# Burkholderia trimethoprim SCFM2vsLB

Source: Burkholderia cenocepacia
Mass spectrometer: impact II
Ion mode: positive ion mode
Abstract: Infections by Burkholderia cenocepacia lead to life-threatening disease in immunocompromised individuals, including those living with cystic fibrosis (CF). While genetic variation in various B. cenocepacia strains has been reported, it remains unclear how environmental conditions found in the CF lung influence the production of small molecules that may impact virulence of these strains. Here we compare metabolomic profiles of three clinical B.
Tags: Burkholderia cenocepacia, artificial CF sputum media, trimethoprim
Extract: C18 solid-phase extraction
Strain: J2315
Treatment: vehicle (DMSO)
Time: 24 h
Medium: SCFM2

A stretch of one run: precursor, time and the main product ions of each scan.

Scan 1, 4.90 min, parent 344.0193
strong (>30%): 280.988 344.020
medium (5-30%): 86.097 237.015 308.983

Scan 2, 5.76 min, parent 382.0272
strong (>30%): 199.025 261.008
medium (5-30%): 171.030 211.996 227.020

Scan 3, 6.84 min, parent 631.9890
strong (>30%): 328.995
medium (5-30%): 261.008 289.004 323.980 478.988
weak (<5%): 479.987

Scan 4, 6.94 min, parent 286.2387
strong (>30%): 261.008
medium (5-30%): 124.034 171.031 199.025 211.997 227.021

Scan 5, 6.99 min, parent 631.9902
strong (>30%): 328.996
medium (5-30%): 261.008 289.003 323.980 478.989
weak (<5%): 479.986

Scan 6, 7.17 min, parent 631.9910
strong (>30%): 328.995
medium (5-30%): 261.008 289.002 323.980 478.991
weak (<5%): 479.985

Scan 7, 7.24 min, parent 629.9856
strong (>30%): 323.980 328.996
medium (5-30%): 261.008
weak (<5%): 330.991

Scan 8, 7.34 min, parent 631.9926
strong (>30%): 328.996
medium (5-30%): 261.009 289.004 325.200 478.991
weak (<5%): 307.015 479.990

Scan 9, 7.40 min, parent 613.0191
strong (>30%): 261.008 289.003
medium (5-30%): 227.020 307.013 430.333

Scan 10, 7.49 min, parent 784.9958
strong (>30%): 261.008 289.002 478.989 479.988
medium (5-30%): 307.012 325.987 334.992 614.943 631.990 632.988
weak (<5%): 259.011 301.985 311.991 650.967

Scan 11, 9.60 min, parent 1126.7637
strong (>30%): 376.260
medium (5-30%): 377.263 751.510

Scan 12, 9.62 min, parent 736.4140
strong (>30%): 130.087 139.050 147.113 736.411
medium (5-30%): 70.028 128.071 197.092 216.136 734.395

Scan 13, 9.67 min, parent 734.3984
strong (>30%): 128.071 139.051 145.098 734.396
medium (5-30%): 70.029 82.065 197.092 388.250

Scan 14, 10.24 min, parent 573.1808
strong (>30%): 91.054 119.086 573.179
medium (5-30%): 377.054 455.102
weak (<5%): 260.994

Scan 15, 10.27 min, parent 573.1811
strong (>30%): 119.086 573.180
medium (5-30%): 377.054 455.102 495.133

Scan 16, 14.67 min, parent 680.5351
strong (>30%): 350.258 353.266
medium (5-30%): 231.143 515.396
weak (<5%): 115.086

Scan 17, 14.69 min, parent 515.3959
strong (>30%): 112.028 231.143 350.258 515.395
medium (5-30%): 71.085 95.085 131.001 223.049 240.149 295.194 313.205 387.242
weak (<5%): 359.263

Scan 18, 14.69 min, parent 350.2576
strong (>30%): 112.028 131.001 295.196 313.204 350.257
medium (5-30%): 71.084 95.085 331.217

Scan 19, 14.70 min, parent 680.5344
strong (>30%): 350.258 353.266
medium (5-30%): 231.143 354.270 515.396

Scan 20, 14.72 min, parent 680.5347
strong (>30%): 350.258 353.266
medium (5-30%): 231.143 515.396

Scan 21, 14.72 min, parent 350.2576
strong (>30%): 131.001 295.195 313.206 350.258
medium (5-30%): 81.069 95.086 112.028 239.237 331.217

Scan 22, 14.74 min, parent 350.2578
strong (>30%): 112.028 131.001 295.194 313.205 350.258
medium (5-30%): 71.084 95.085

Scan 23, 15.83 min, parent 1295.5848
strong (>30%): 659.287 660.291 1295.584
medium (5-30%): 637.306 977.938 1293.080
weak (<5%): 975.454

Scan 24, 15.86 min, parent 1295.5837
strong (>30%): 659.286 660.290 1295.585
medium (5-30%): 637.304 977.937
weak (<5%): 975.460 1293.604

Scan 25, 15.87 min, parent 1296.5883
strong (>30%): 659.287 660.291 1296.586
medium (5-30%): 977.936
weak (<5%): 637.307

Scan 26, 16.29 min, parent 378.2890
strong (>30%): 112.028 131.002 323.225 341.237 378.289
medium (5-30%): 223.049

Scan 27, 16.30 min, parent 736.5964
strong (>30%): 381.297
medium (5-30%): 378.289 557.442
weak (<5%): 245.159

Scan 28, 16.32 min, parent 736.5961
strong (>30%): 378.289 381.297
medium (5-30%): 557.442
weak (<5%): 245.159

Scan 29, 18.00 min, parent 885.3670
strong (>30%): 119.085 885.365
medium (5-30%): 91.054 377.055 455.104 649.210 689.242 767.289
weak (<5%): 571.164

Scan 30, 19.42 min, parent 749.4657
strong (>30%): 119.086
medium (5-30%): 463.290 731.436
weak (<5%): 91.053

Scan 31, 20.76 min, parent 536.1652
strong (>30%): 73.046 147.066 149.045 281.051 299.063
medium (5-30%): 221.084 225.044 265.022 326.967 344.977 415.038 503.107 519.140 536.166
